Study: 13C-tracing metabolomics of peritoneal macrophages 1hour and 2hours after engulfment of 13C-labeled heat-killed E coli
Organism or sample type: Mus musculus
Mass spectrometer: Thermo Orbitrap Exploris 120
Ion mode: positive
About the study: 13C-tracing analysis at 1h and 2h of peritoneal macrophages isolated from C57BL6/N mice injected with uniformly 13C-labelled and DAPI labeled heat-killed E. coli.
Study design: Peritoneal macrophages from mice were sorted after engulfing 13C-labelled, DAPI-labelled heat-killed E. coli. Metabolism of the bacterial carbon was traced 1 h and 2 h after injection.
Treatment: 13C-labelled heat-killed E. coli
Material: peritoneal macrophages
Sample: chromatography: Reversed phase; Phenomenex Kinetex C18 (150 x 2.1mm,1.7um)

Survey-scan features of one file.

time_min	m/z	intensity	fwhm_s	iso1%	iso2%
3.33	231.135	7.7e4	12	-	-
3.33	209.103	6.9e4	9	-	-
3.33	684.203	1.3e5	16	-	-
3.33	213.142	7.1e5	70	-	-
3.33	541.121	5.2e5	6	42	25
3.33	540.159	2.2e5	5	26	-
3.34	519.139	1.4e5	7	42	-
3.34	72.081	9.6e4	10	-	-
3.34	97.076	1.1e6	1	4	-
3.34	126.103	1.1e6	1	-	-
3.34	128.118	1.0e6	1	7	-
3.34	110.071	1.0e6	3	-	-
3.34	87.092	9.2e5	1	-	-
3.34	163.098	8.1e5	5	-	-
3.34	153.114	8.1e5	5	-	-
3.34	112.087	7.6e5	3	5	-
3.34	111.092	7.4e5	3	6	5
3.34	101.071	6.7e5	1	-	-
3.34	123.079	6.1e5	3	-	-
3.34	151.098	5.8e5	5	-	-
3.34	101.035	5.7e5	2	-	-
3.34	140.082	5.4e5	6	-	-
3.34	165.113	5.2e5	1	-	-
3.34	122.071	5.0e5	3	-	-
3.34	167.129	4.9e5	5	-	-
3.34	161.082	4.1e5	1	-	-
3.34	136.087	3.9e5	1	-	-
3.34	138.103	3.7e5	1	-	-
3.34	149.082	3.7e5	5	-	-
3.34	155.129	3.6e5	5	-	-
3.34	99.092	3.4e5	3	-	-
3.34	179.093	3.0e5	2	-	-
3.34	192.124	2.8e5	5	-	-
3.34	113.107	2.6e5	3	-	-
3.34	169.145	2.5e5	5	-	-
3.34	177.113	2.5e5	1	-	-
3.34	114.103	2.4e5	3	-	-
3.34	152.118	2.3e5	4	-	-
3.34	175.098	2.3e5	2	-	-
3.34	140.118	2.2e5	1	-	-
3.34	150.103	2.1e5	1	-	-
3.34	129.066	2.0e5	3	-	-
3.34	125.107	1.9e5	3	-	-
3.34	115.050	1.9e5	3	-	-
3.34	202.109	1.8e5	2	-	-
3.34	200.093	1.8e5	1	-	-
3.34	109.076	1.8e5	5	-	-
3.34	138.066	1.7e5	3	-	-
3.34	167.093	1.7e5	2	-	-
3.34	137.082	1.5e5	1	-	-
3.34	142.098	1.5e5	1	-	-
3.34	176.093	1.4e5	9	-	-
3.34	115.087	1.2e5	4	-	-
3.34	188.093	1.1e5	19	-	-
3.34	152.082	1.1e5	1	-	-
3.34	191.129	1.1e5	5	-	-
3.34	233.151	1.0e5	5	-	-
3.34	164.118	1.0e5	1	-	-
3.34	165.077	1.0e5	1	-	-
3.34	134.071	9.3e4	1	-	-
3.34	135.079	9.2e4	4	-	-
3.34	103.087	9.0e4	1	-	-
3.34	159.067	8.1e4	1	-	-
3.34	218.140	8.0e4	6	-	-
3.34	174.077	7.9e4	1	-	-
3.34	229.120	7.9e4	8	-	-
3.34	214.109	7.5e4	3	-	-
3.34	177.077	7.3e4	8	-	-
3.34	174.090	6.8e4	6	-	-
3.34	119.082	6.5e4	4	-	-
3.34	162.103	6.4e4	4	-	-
3.35	190.109	2.0e5	1	-	-
3.35	564.197	1.9e5	6	41	29
3.35	208.156	1.8e5	5	-	-
3.35	575.284	1.3e5	3	23	-
3.35	160.074	1.1e5	5	-	-
3.35	154.097	1.1e5	5	-	-
3.35	181.108	7.1e4	1	-	-
3.35	156.113	6.4e4	14	-	-
3.35	90.977	7.4e5	23	-	-
3.35	557.095	6.4e4	6	47	-
3.36	675.423	6.7e4	3	38	-
3.36	670.468	9.6e4	3	46	-
3.37	619.310	7.4e4	3	-	-
3.37	301.075	7.0e4	22	-	-
3.38	358.277	1.5e5	4	22	-
3.38	112.520	1.3e5	2	-	-
3.40	336.326	7.2e4	2	-	-
3.41	439.150	1.1e5	6	-	-
3.41	112.018	1.0e6	3	-	-
3.41	371.163	4.4e5	10	21	-
3.42	112.520	1.1e5	1	-	-
3.43	609.416	5.7e4	7	-	-
3.45	128.118	1.0e6	2	-	-
3.45	126.103	9.8e5	1	6	-
3.45	97.076	9.6e5	5	4	-
3.45	87.092	9.2e5	1	-	-
3.45	110.071	8.4e5	4	-	-
3.45	111.092	7.5e5	2	5	-
3.45	112.087	7.2e5	2	-	-
3.45	101.071	5.9e5	4	-	-
3.45	138.103	3.4e5	1	-	-
3.45	99.092	3.0e5	1	-	-
3.45	140.118	2.4e5	1	-	-
3.45	113.108	2.2e5	2	-	-
3.45	131.082	1.8e5	1	-	-
3.45	114.103	1.8e5	2	-	-
3.45	125.107	1.7e5	1	-	-
3.45	101.108	1.1e5	1	-	-
3.45	70.065	1.1e5	1	-	-
3.45	142.134	9.5e4	1	-	-
3.45	781.188	1.1e5	4	-	-
3.45	112.520	1.1e5	2	-	-
3.46	153.139	1.2e6	8	-	-
3.46	776.233	2.1e5	3	65	49
3.46	782.189	1.1e5	3	51	-
3.47	164.101	6.4e4	5	-	-
3.47	216.125	5.8e4	9	-	-
3.47	204.124	1.6e5	8	-	-
3.48	112.520	1.1e5	1	-	-
3.49	189.113	1.1e5	1	-	-
3.50	136.087	4.2e5	4	-	-
3.50	206.104	5.9e4	5	-	-
3.50	193.108	5.6e4	4	-	-
3.51	473.324	1.5e5	2	23	-
3.53	101.035	5.8e5	6	-	-
3.53	553.390	5.3e5	8	35	6
3.53	531.408	1.9e5	5	36	-
3.53	131.082	1.7e5	4	-	-
3.53	148.087	1.3e5	4	-	-
3.53	576.466	1.1e5	5	39	-
3.53	70.065	1.3e5	3	-	-
3.53	764.523	1.2e5	11	-	-
3.53	170.092	9.3e4	4	-	-
3.53	169.108	7.5e4	4	-	-
3.55	126.103	9.9e5	4	-	-
3.55	138.103	3.5e5	4	-	-
3.55	113.107	2.1e5	4	-	-
3.55	125.107	1.8e5	4	-	-
3.55	112.520	9.6e4	7	-	-
3.55	193.145	9.2e4	5	-	-
3.55	112.087	7.3e5	4	-	-
3.55	99.092	2.9e5	4	-	-
3.55	140.118	2.4e5	4	-	-
3.55	175.098	2.1e5	6	-	-
3.55	114.103	1.7e5	4	-	-
3.55	219.135	1.1e5	9	-	-
3.55	176.106	1.0e5	7	-	-
3.55	220.156	9.1e4	4	-	-
3.55	121.064	8.2e4	2	-	-
3.56	113.071	1.2e6	5	7	-
3.56	128.118	9.7e5	4	-	-
3.56	97.076	9.7e5	4	4	-
3.56	87.092	8.9e5	4	-	-
3.56	123.079	6.0e5	4	-	-
3.56	95.061	2.2e5	4	-	-
3.56	169.145	2.7e5	4	-	-
3.56	181.145	2.3e5	4	-	-
3.56	181.108	7.6e4	5	-	-
3.56	441.355	7.2e4	2	-	-
3.56	183.160	6.9e4	4	-	-
3.57	164.043	8.5e4	14	-	-
3.57	243.136	6.5e4	2	-	-
3.59	391.284	5.9e5	2	23	-
3.59	413.266	4.8e5	2	25	-
3.60	742.573	9.3e4	5	54	-
3.60	814.574	6.0e4	5	-	-
3.61	425.215	4.1e5	11	-	-
3.61	832.584	3.7e5	9	54	-
3.61	404.236	5.9e4	2	-	-
3.61	423.252	8.3e4	2	-	-
3.61	429.373	1.3e5	5	-	-
3.61	217.120	1.2e5	1	-	-
3.61	706.496	1.0e5	6	-	-
3.62	208.119	5.9e4	4	-	-
3.63	142.134	9.5e4	4	-	-
3.63	143.082	6.0e4	4	-	-
3.63	183.124	5.7e4	5	-	-
3.63	430.381	1.1e5	7	-	-
3.64	90.977	1.0e6	11	-	-
3.64	88.112	8.6e5	77	-	-
3.64	122.097	7.2e5	17	-	-
3.64	765.401	8.0e4	2	38	-
3.64	87.092	9.4e5	3	-	-
3.64	111.092	8.1e5	4	6	5
3.64	113.108	2.4e5	4	-	-
3.64	98.072	1.8e5	3	-	-
3.64	101.108	1.2e5	4	-	-
3.64	134.071	8.3e4	4	-	-
3.64	108.056	7.6e4	5	-	-
3.64	147.067	6.6e4	4	-	-
3.65	97.076	1.2e6	3	4	-
3.65	128.118	1.2e6	3	-	-
3.65	126.103	1.1e6	4	5	-
3.65	110.071	1.1e6	4	-	-
3.65	112.087	7.6e5	4	6	-
3.65	101.071	7.5e5	4	-	-
3.65	123.079	6.6e5	3	5	5
3.65	122.071	5.6e5	4	5	-
3.65	140.082	5.1e5	3	6	-
3.65	138.103	4.5e5	4	-	-
3.65	136.087	4.2e5	3	-	-
3.65	95.061	3.0e5	3	-	-
3.65	140.118	2.5e5	3	-	-
3.65	107.061	2.5e5	2	-	-
3.65	74.060	2.1e5	3	-	-
3.65	129.066	2.1e5	6	-	-
3.65	125.107	1.7e5	4	-	-
3.65	137.082	1.5e5	4	-	-
3.65	96.068	1.4e5	3	-	-
3.65	120.056	1.3e5	5	-	-
3.65	125.071	1.3e5	3	-	-
3.65	115.087	1.2e5	4	-	-
3.65	166.097	1.1e5	3	-	-
3.65	135.079	8.1e4	6	-	-
3.65	96.056	7.7e4	4	-	-
3.65	100.063	7.6e4	4	-	-
3.65	527.392	5.7e4	2	-	-
3.65	202.109	1.6e5	3	-	-
3.65	115.050	2.0e5	4	-	-
3.65	76.160	9.0e4	7	-	-
3.67	686.439	8.3e5	8	23	5
3.67	803.544	3.3e5	2	-	-
3.67	454.293	2.5e5	2	29	-
3.67	436.342	2.0e5	2	28	-
3.67	149.023	1.9e5	2	-	-
3.67	726.463	1.1e5	7	51	-
3.67	279.159	7.5e4	2	-	-
3.67	481.254	6.2e4	2	-	-
3.68	429.240	1.6e5	3	-	-
3.68	131.082	2.4e5	1	-	-
3.68	316.848	1.2e5	5	-	-
3.68	759.223	6.5e4	4	-	-
3.69	680.481	1.2e6	7	48	13
3.69	326.877	4.1e5	4	10	-
3.69	385.178	3.6e5	2	22	-
3.69	320.864	1.9e5	3	-	-
3.69	78.724	1.5e5	4	-	-
3.69	453.166	1.3e5	3	26	-
3.69	118.123	1.1e5	3	-	-
3.69	564.721	6.9e4	2	62	-
3.69	78.835	6.5e4	3	-	-
3.69	107.967	6.3e4	4	-	-
3.69	122.097	1.1e6	5	10	-
3.69	430.914	1.0e6	3	7	-
3.69	294.939	9.9e5	4	-	-
3.69	663.454	8.6e5	7	50	12
3.69	783.574	5.0e5	3	-	-
3.69	416.373	2.9e5	2	27	-
3.69	184.889	2.7e5	4	-	-
3.69	252.876	2.5e5	4	-	-
3.69	736.544	2.0e5	2	45	-
3.69	462.852	2.0e5	2	-	-
3.69	121.966	1.7e5	4	-	-
3.69	388.342	1.5e5	2	-	-
3.69	148.112	1.4e5	12	-	-
3.69	388.851	1.4e5	2	-	-
3.69	434.324	1.4e5	2	32	-
3.69	123.964	1.2e5	4	-	-
3.69	790.537	1.1e5	12	-	-
3.69	243.942	1.0e5	3	-	-
3.69	521.153	1.0e5	3	-	-
3.69	598.827	9.1e4	2	-	-
3.69	368.425	8.6e4	6	-	-
3.69	452.823	8.5e4	3	-	-
3.69	394.864	8.1e4	3	-	-
3.69	490.870	7.5e4	3	-	-
3.69	764.576	7.3e4	3	-	-
3.69	426.218	7.1e4	9	-	-
3.69	167.118	6.3e4	4	-	-
3.69	588.798	5.9e4	2	-	-
3.70	216.923	1.1e6	4	-	-
3.70	362.926	1.1e6	3	7	-
3.70	213.142	8.8e5	21	-	-
3.70	116.144	7.3e5	4	-	-
3.70	763.607	4.9e5	2	51	-
3.70	498.901	4.9e5	3	10	-
3.70	352.898	3.5e5	4	-	-
3.70	518.376	3.2e5	2	37	-
3.70	566.889	3.1e5	2	-	-
3.70	162.907	3.0e5	12	-	-
3.70	136.112	2.9e5	11	-	-
3.70	793.527	2.7e5	2	-	-
3.70	164.143	2.3e5	6	-	-
3.70	229.137	2.0e5	12	-	-
3.70	634.877	1.6e5	2	-	-
3.70	530.839	1.6e5	3	-	-
3.70	141.102	1.2e5	8	-	-
3.70	354.895	1.2e5	4	-	-
3.70	422.882	1.1e5	3	-	-
3.70	624.848	9.8e4	3	-	-
3.70	178.159	9.6e4	20	-	-
3.70	702.864	9.3e4	2	-	-
3.70	105.043	7.5e4	4	-	-
3.70	520.811	6.9e4	3	-	-
3.70	126.103	8.8e5	4	-	-
3.70	176.143	6.3e5	8	14	-
3.70	731.492	4.0e5	4	58	-
3.70	420.885	4.0e5	3	-	-
3.70	218.920	3.7e5	4	-	-
3.70	488.873	2.6e5	3	-	-
3.70	766.539	2.4e5	6	-	-
3.70	495.300	1.8e5	2	33	-
3.70	242.925	1.7e5	3	-	-
3.70	556.860	1.6e5	3	-	-
3.70	194.118	1.2e5	2	-	-
3.70	456.839	1.0e5	3	-	-
3.70	202.159	9.0e4	6	-	-
3.70	745.558	8.7e4	4	-	-
3.70	490.345	8.2e4	2	-	-
3.70	541.356	8.1e4	1	-	-
3.70	342.869	7.9e4	2	-	-
3.70	748.528	7.4e4	18	-	-
3.70	558.857	7.1e4	2	-	-
3.70	524.826	7.1e4	2	-	-
3.70	190.159	6.8e4	3	-	-
3.70	797.528	6.8e4	4	-	-
3.70	242.848	6.8e4	4	-	-
3.70	478.844	6.7e4	2	-	-
3.70	378.900	6.6e4	3	-	-
3.70	446.888	6.6e4	2	-	-
3.70	86.097	6.4e4	3	-	-
3.70	692.835	6.4e4	3	-	-
3.70	206.894	6.1e4	3	-	-
3.70	770.851	6.1e4	2	-	-
3.70	546.831	6.1e4	3	-	-
3.70	412.853	5.9e4	2	-	-
3.70	752.559	5.1e5	9	55	-
3.70	473.318	2.3e5	2	37	-
3.70	409.272	1.9e5	2	28	-
3.70	701.410	1.6e5	3	43	-
3.70	909.547	1.6e5	3	43	-
3.70	223.181	1.4e5	2	-	-
3.70	788.521	1.4e5	4	38	-
3.70	835.667	1.3e5	3	-	-
3.70	108.081	1.0e5	4	-	-
3.70	758.222	1.0e5	6	-	-
3.70	103.956	9.2e4	4	-	-
3.70	410.856	8.3e4	3	-	-
3.70	746.571	7.4e4	5	-	-
3.70	791.541	6.8e4	7	-	-
3.70	746.510	6.4e4	4	-	-
3.70	862.558	6.0e4	4	-	-
3.70	811.530	5.9e4	2	-	-
3.70	298.882	5.8e4	4	-	-
3.70	905.595	5.8e4	1	-	-
3.70	310.913	5.7e4	2	-	-
3.70	858.525	5.6e4	2	-	-
3.71	768.555	2.6e5	19	53	21
3.71	794.531	1.7e5	2	-	-
3.71	214.145	9.6e4	5	-	-
3.71	722.511	8.8e4	4	44	-
3.71	193.145	6.4e4	1	-	-
3.71	118.086	5.6e5	2	-	-
3.71	140.068	4.9e5	2	-	-
3.71	345.898	2.0e5	1	-	-
3.71	277.910	1.9e5	2	-	-
3.71	700.528	1.8e5	5	-	-
3.71	413.885	1.6e5	2	-	-
3.71	317.903	1.4e5	1	-	-
3.71	158.096	9.6e4	1	-	-
3.71	175.098	9.5e4	2	-	-
3.71	481.873	8.2e4	2	-	-
3.71	726.543	8.1e4	4	-	-
3.71	335.869	7.3e4	1	-	-
3.71	778.575	6.3e4	5	70	-
3.71	738.505	5.9e4	2	-	-
3.71	733.558	5.7e4	2	-	-
3.72	725.558	3.7e5	3	37	-
3.72	138.103	2.6e5	2	-	-
3.72	222.954	2.6e5	1	-	-
3.72	249.915	2.1e5	1	-	-
3.72	766.574	1.3e5	3	55	-
3.72	794.570	1.3e5	3	-	-
3.72	750.543	1.2e5	22	-	-
3.72	834.599	8.9e4	3	-	-
3.72	834.527	8.8e4	3	-	-
3.72	836.670	6.6e4	3	-	-
3.72	91.505	1.2e6	1	-	-
3.72	244.181	1.1e6	1	-	-
3.72	216.150	8.3e5	1	-	-
3.72	242.165	6.0e5	2	-	-
3.72	221.201	5.8e5	2	-	-
3.72	145.170	5.5e5	2	-	-
3.72	100.112	1.6e5	12	-	-
3.72	397.325	1.5e5	1	-	-
3.72	792.590	1.2e5	3	-	-
3.72	767.542	1.2e5	5	-	-
3.72	530.358	1.2e5	2	-	-
3.72	904.592	9.1e4	2	-	-
3.72	332.331	8.6e4	1	-	-
3.72	689.559	7.6e4	3	-	-
3.73	703.575	1.2e6	5	43	-
3.73	188.978	1.0e6	1	-	-
3.73	810.601	8.6e5	5	59	18
3.73	94.545	3.8e5	2	-	-
3.73	306.895	2.3e5	1	-	-
3.73	238.907	1.9e5	2	-	-
3.73	504.343	1.8e5	3	-	-
3.73	718.575	1.3e5	3	-	-
